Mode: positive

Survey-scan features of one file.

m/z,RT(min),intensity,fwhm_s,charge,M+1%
566.527,17.23,2.4e2,7,-,-
606.565,17.23,2.8e2,19,-,-
575.487,17.23,2.6e2,6,-,-
580.555,17.23,2.4e2,8,-,-
615.516,17.23,2.1e2,20,-,-
631.541,17.23,1.7e2,9,-,-
620.591,17.24,2.2e2,4,-,-
550.515,17.24,2.1e2,4,-,-
662.632,17.24,1.7e2,4,-,-
634.595,17.25,2.4e2,9,-,-
454.380,17.25,2.1e2,9,-,-
591.519,17.26,2.3e2,6,-,-
550.507,17.27,2.5e2,14,-,-
528.420,17.28,2.8e2,40,-,-
614.508,17.28,2.7e2,22,-,-
595.535,17.28,2.5e2,4,-,-
592.554,17.28,2.5e2,3,-,-
524.491,17.28,2.0e2,7,-,-
537.501,17.28,1.9e2,3,-,-
419.325,17.28,1.8e2,15,-,-
583.490,17.28,1.7e2,5,-,-
582.547,17.29,2.4e2,8,-,-
600.500,17.29,2.0e2,5,-,-
459.355,17.29,1.8e2,44,-,-
580.547,17.30,2.5e2,5,-,-
562.511,17.31,2.2e2,9,-,-
548.497,17.31,2.0e2,8,-,-
513.422,17.31,1.8e2,3,-,-
566.552,17.31,1.8e2,3,-,-
632.584,17.33,2.1e2,5,-,-
547.486,17.33,2.0e2,12,-,-
646.595,17.33,1.9e2,9,-,-
650.610,17.33,1.8e2,4,-,-
636.609,17.34,2.1e2,5,-,-
587.499,17.34,2.0e2,7,-,-
662.634,17.34,1.7e2,7,-,-
616.525,17.34,2.6e2,15,-,-
565.508,17.34,2.2e2,4,-,-
451.391,17.34,1.7e2,6,-,-
763.523,17.35,3.9e2,7,-,-
663.467,17.35,2.7e2,6,1,50
658.536,17.35,1.9e2,4,-,-
656.556,17.35,1.8e2,20,-,-
764.542,17.36,4.7e2,6,-,-
750.525,17.36,3.3e2,7,1,64
592.547,17.36,2.7e2,22,-,-
708.522,17.36,2.3e2,7,-,-
750.533,17.37,3.1e2,5,1,67
630.546,17.37,2.3e2,2,-,-
694.505,17.37,2.3e2,7,-,-
589.516,17.37,2.1e2,13,-,-
709.545,17.37,1.9e2,6,-,-
506.448,17.37,1.8e2,24,-,-
566.528,17.39,2.3e2,6,-,-
549.500,17.39,1.9e2,12,-,-
579.513,17.39,2.4e2,6,-,-
586.495,17.39,2.0e2,11,-,-
482.425,17.40,2.1e2,12,-,-
658.529,17.40,1.9e2,5,-,-
591.533,17.40,1.8e2,4,-,-
531.453,17.41,2.7e2,8,-,-
576.517,17.41,2.3e2,11,-,-
615.515,17.41,2.1e2,15,-,-
617.523,17.41,2.1e2,15,-,-
587.505,17.41,2.0e2,13,-,-
646.598,17.41,2.0e2,3,-,-
451.395,17.41,2.0e2,38,-,-
672.583,17.41,1.9e2,11,-,-
627.529,17.41,1.7e2,18,-,-
503.425,17.42,2.7e2,14,-,-
608.574,17.42,2.6e2,6,-,-
634.591,17.42,2.1e2,5,-,-
496.453,17.42,1.8e2,12,-,-
636.613,17.43,2.1e2,4,-,-
555.465,17.43,1.8e2,15,-,-
650.617,17.43,1.8e2,7,-,-
583.497,17.44,2.0e2,4,-,-
644.557,17.44,2.0e2,8,-,-
622.588,17.44,2.4e2,4,-,-
547.481,17.44,2.2e2,12,-,-
700.600,17.44,1.8e2,9,-,-
528.418,17.45,2.6e2,15,-,-
620.578,17.45,2.5e2,14,-,-
570.476,17.45,2.3e2,5,-,-
602.529,17.45,2.0e2,3,-,-
481.438,17.45,1.9e2,16,-,-
510.482,17.45,1.8e2,6,-,-
566.537,17.46,2.4e2,5,-,-
580.560,17.46,2.3e2,6,-,-
816.644,17.46,2.1e2,4,1,70
577.518,17.46,1.9e2,8,-,-
537.501,17.46,1.7e2,4,-,-
596.565,17.47,2.5e2,4,-,-
606.576,17.47,2.2e2,4,-,-
590.542,17.47,2.0e2,5,-,-
623.563,17.47,2.0e2,5,-,-
555.472,17.47,1.8e2,7,-,-
702.563,17.48,1.8e2,6,-,-
556.456,17.48,1.8e2,3,-,-
772.619,17.49,2.6e2,5,1,57
582.538,17.49,2.6e2,5,-,-
607.545,17.49,2.3e2,11,-,-
670.582,17.49,1.7e2,28,-,-
529.434,17.50,3.1e2,60,-,-
613.519,17.50,1.8e2,7,-,-
686.597,17.50,1.7e2,17,-,-
565.511,17.50,2.1e2,3,-,-
526.436,17.50,2.0e2,10,-,-
561.497,17.50,1.9e2,12,-,-
541.446,17.50,1.8e2,20,-,-
598.517,17.50,1.8e2,3,-,-
684.207,17.51,6.3e2,8,1,67
580.546,17.51,2.3e2,3,-,-
605.526,17.51,2.3e2,9,-,-
585.495,17.51,2.2e2,10,-,-
685.572,17.52,2.1e2,15,-,-
698.223,17.52,1.9e2,8,1,63
570.469,17.53,2.2e2,3,-,-
542.441,17.53,2.0e2,22,-,-
534.481,17.53,1.8e2,40,-,-
758.227,17.53,1.8e2,15,1,75
482.417,17.54,2.0e2,4,-,-
561.491,17.54,2.0e2,7,-,-
640.547,17.55,3.1e2,4,-,-
524.492,17.55,1.9e2,11,-,-
644.550,17.55,1.9e2,3,-,-
700.600,17.55,2.1e2,3,-,-
646.576,17.55,2.1e2,4,-,-
598.523,17.55,1.8e2,3,-,-
596.516,17.56,3.0e2,4,-,-
608.572,17.56,2.6e2,9,-,-
591.520,17.56,2.3e2,14,-,-
641.540,17.56,2.3e2,20,-,-
605.542,17.56,2.1e2,3,-,-
642.555,17.56,1.9e2,19,-,-
628.539,17.56,1.9e2,6,-,-
698.595,17.56,1.8e2,11,-,-
656.565,17.56,1.8e2,8,-,-
553.490,17.57,2.5e2,3,-,-
563.500,17.57,2.4e2,6,-,-
597.508,17.57,2.3e2,18,-,-
576.525,17.57,1.9e2,8,-,-
612.534,17.57,1.8e2,5,-,-
560.493,17.57,1.8e2,33,-,-
633.552,17.57,1.7e2,6,-,-
564.516,17.58,2.3e2,5,-,-
634.591,17.58,2.3e2,7,-,-
102.128,17.58,2.1e2,86,-,-
508.463,17.58,2.0e2,43,-,-
566.525,17.59,2.8e2,7,-,-
616.524,17.59,2.5e2,10,-,-
552.508,17.60,3.2e2,6,-,-
557.457,17.60,2.8e2,3,-,-
144.980,17.61,5.6e2,14,-,-
401.287,17.61,2.3e2,27,1,25
513.418,17.61,2.5e2,21,1,51
622.584,17.61,2.3e2,6,-,-
522.486,17.61,2.1e2,137,-,-
487.389,17.61,2.1e2,33,1,50
357.261,17.61,1.8e2,30,1,25
573.484,17.62,2.4e2,12,-,-
538.507,17.62,2.2e2,11,-,-
602.527,17.62,2.1e2,11,-,-
445.325,17.63,2.3e2,32,-,-
542.446,17.63,1.9e2,5,-,-
585.498,17.64,2.4e2,4,-,-
621.558,17.65,2.2e2,6,-,-
569.481,17.65,2.0e2,25,-,-
625.546,17.65,1.7e2,11,-,-
532.456,17.65,1.7e2,7,-,-
594.564,17.66,2.4e2,3,-,-
578.540,17.66,2.4e2,11,-,-
473.376,17.66,2.0e2,18,-,-
645.542,17.66,1.9e2,5,-,-
581.522,17.66,2.4e2,7,-,-
610.572,17.66,2.3e2,8,-,-
536.497,17.66,2.1e2,49,-,-
555.468,17.66,1.8e2,9,-,-
646.595,17.67,1.9e2,8,-,-
776.239,17.67,1.9e2,4,1,71
584.505,17.67,1.9e2,7,-,-
574.506,17.67,1.8e2,8,-,-
631.542,17.67,1.8e2,23,-,-
570.475,17.68,2.3e2,9,-,-
628.530,17.68,1.7e2,12,-,-
557.468,17.69,2.6e2,11,-,-
562.507,17.69,2.2e2,24,-,-
600.505,17.69,2.2e2,18,-,-
700.601,17.69,2.1e2,5,-,-
644.565,17.69,2.1e2,9,-,-
541.453,17.69,2.1e2,3,-,-
583.490,17.69,1.9e2,16,-,-
498.401,17.69,1.9e2,8,-,-
526.432,17.69,1.9e2,15,-,-
640.565,17.69,1.7e2,4,-,-
528.423,17.70,2.7e2,8,-,-
573.487,17.70,2.4e2,4,-,-
593.529,17.70,2.4e2,5,-,-
585.490,17.70,2.2e2,3,-,-
589.512,17.70,2.0e2,3,-,-
629.532,17.70,1.8e2,19,-,-
546.482,17.70,1.7e2,8,-,-
611.525,17.70,1.7e2,5,-,-
592.552,17.71,2.4e2,4,-,-
556.464,17.71,2.1e2,8,-,-
580.550,17.72,2.5e2,6,-,-
562.515,17.72,2.4e2,6,-,-
586.489,17.72,2.3e2,17,-,-
576.526,17.72,2.3e2,5,-,-
648.610,17.72,1.8e2,4,-,-
518.447,17.72,1.8e2,44,-,-
503.424,17.72,3.1e2,16,-,-
545.470,17.72,2.6e2,61,-,-
614.510,17.72,2.5e2,13,-,-
482.428,17.72,2.2e2,8,-,-
632.578,17.72,1.8e2,5,-,-
621.561,17.72,1.8e2,4,-,-
517.439,17.73,3.1e2,61,-,-
491.427,17.73,3.0e2,48,1,47
543.454,17.73,2.6e2,72,-,-
572.466,17.73,2.6e2,32,-,-
440.365,17.73,2.5e2,5,-,-
587.503,17.73,2.4e2,8,-,-
618.566,17.73,2.3e2,7,-,-
561.498,17.73,2.3e2,11,-,-
550.514,17.73,2.1e2,19,-,-
479.426,17.74,2.8e2,136,-,-
508.468,17.74,2.0e2,4,-,-
520.465,17.74,1.8e2,58,-,-
531.450,17.75,3.4e2,16,-,-
489.406,17.75,2.8e2,31,-,-
573.489,17.75,2.6e2,4,-,-
477.411,17.75,2.4e2,121,-,-
495.454,17.75,2.4e2,46,-,-
617.532,17.75,2.3e2,7,-,-
481.441,17.75,2.3e2,10,-,-
607.545,17.75,2.3e2,8,-,-
633.562,17.75,2.0e2,10,-,-
602.537,17.75,1.9e2,10,-,-
538.512,17.75,1.9e2,3,-,-
534.479,17.75,1.9e2,4,-,-
556.456,17.75,1.8e2,7,-,-
483.451,17.75,1.8e2,4,-,-
627.533,17.75,1.7e2,12,-,-
529.440,17.76,3.1e2,8,-,-
507.455,17.76,3.0e2,37,-,-
570.472,17.76,2.6e2,9,-,-
535.480,17.76,2.4e2,8,-,-
605.535,17.76,2.4e2,7,-,-
620.592,17.76,2.1e2,5,-,-
548.495,17.76,2.1e2,29,-,-
566.551,17.76,1.8e2,4,-,-
613.520,17.76,1.7e2,8,-,-
419.332,17.76,1.7e2,28,-,-
595.503,17.76,1.7e2,4,-,-
453.410,17.76,1.7e2,9,-,-
521.470,17.77,2.8e2,69,-,-
547.484,17.77,2.5e2,18,-,-
407.338,17.77,1.7e2,4,-,-
533.471,17.77,2.8e2,53,-,-
571.480,17.77,2.6e2,24,-,-
585.493,17.77,2.6e2,4,-,-
454.384,17.77,2.5e2,33,-,-
463.396,17.77,2.5e2,101,-,-
515.426,17.77,2.4e2,93,-,-
549.503,17.77,2.4e2,15,-,-
527.432,17.77,2.4e2,51,-,-
509.473,17.77,2.4e2,11,-,-
615.521,17.77,2.3e2,11,-,-
559.482,17.77,2.2e2,54,-,-
461.380,17.77,2.2e2,60,-,-
501.410,17.77,2.2e2,87,-,-
578.549,17.77,2.2e2,3,-,-
445.330,17.77,2.1e2,7,-,-
451.396,17.77,2.1e2,21,-,-
599.512,17.77,2.0e2,22,-,-
542.441,17.77,2.0e2,9,-,-
485.386,17.77,2.0e2,20,-,-
536.501,17.77,2.0e2,5,-,-
541.447,17.77,2.0e2,6,-,-
459.358,17.77,1.9e2,6,-,-
421.349,17.77,1.8e2,24,-,-
532.463,17.77,1.8e2,8,-,-
468.405,17.77,1.8e2,13,-,-
551.523,17.77,1.8e2,4,-,-
628.537,17.77,1.7e2,4,-,-
634.609,17.77,1.7e2,3,-,-
505.441,17.78,3.1e2,26,-,-
519.456,17.78,3.1e2,124,-,-
475.396,17.78,2.7e2,47,-,-
465.409,17.78,2.3e2,9,-,-
523.485,17.78,2.3e2,34,-,-
467.426,17.78,2.2e2,10,-,-
537.499,17.78,2.1e2,16,-,-
487.393,17.78,2.1e2,8,-,-
146.981,17.79,3.2e2,15,-,-
592.564,17.79,1.9e2,4,-,-
410.349,17.79,1.9e2,47,-,-
658.524,17.79,1.7e2,8,-,-
486.824,17.80,3.1e2,5,1,34
490.816,17.81,1.8e3,2,-,-
334.875,17.81,9.7e2,2,-,-
449.791,17.81,8.7e2,2,-,-
453.791,17.81,3.7e2,2,-,-
338.869,17.82,1.2e3,2,-,-
139.924,17.82,7.8e2,5,-,-
102.508,17.82,7.6e2,2,-,-
103.508,17.82,4.9e2,2,-,-
152.955,17.82,4.0e2,2,-,-
107.963,17.82,3.8e2,2,-,-
171.987,17.82,3.5e2,2,-,-
194.979,17.82,3.4e2,2,-,-
109.962,17.82,2.4e2,2,-,-
336.873,17.83,7.4e2,2,-,-
180.952,17.83,6.3e2,3,-,-
143.921,17.83,5.9e2,3,-,-
121.959,17.83,4.8e2,2,-,-
326.864,17.83,2.2e2,3,-,-
145.923,17.83,2.0e2,3,-,-
223.992,17.84,2.0e2,5,-,-
133.930,17.84,1.9e2,3,-,-
172.956,17.85,6.4e2,2,-,-
131.931,17.85,3.8e2,4,-,-
144.984,17.85,2.5e2,3,-,-
153.953,17.88,2.0e2,10,-,-
149.954,17.90,4.0e2,11,-,-
151.952,17.90,2.4e2,11,-,-
303.883,17.90,1.7e2,11,-,-
295.882,17.92,2.0e2,11,-,-
154.990,17.93,4.1e2,16,1,12
128.953,17.93,2.9e2,18,1,14
158.961,17.94,6.9e2,18,-,-
110.018,17.94,3.9e2,15,-,-
130.967,17.96,3.6e2,17,-,-
258.885,17.97,3.5e2,14,-,-
111.978,17.98,2.1e2,15,-,-
287.889,18.01,3.0e2,11,-,-
141.955,18.02,8.8e2,36,-,-
113.960,18.02,8.2e2,29,-,-
246.864,18.06,2.8e2,16,-,-
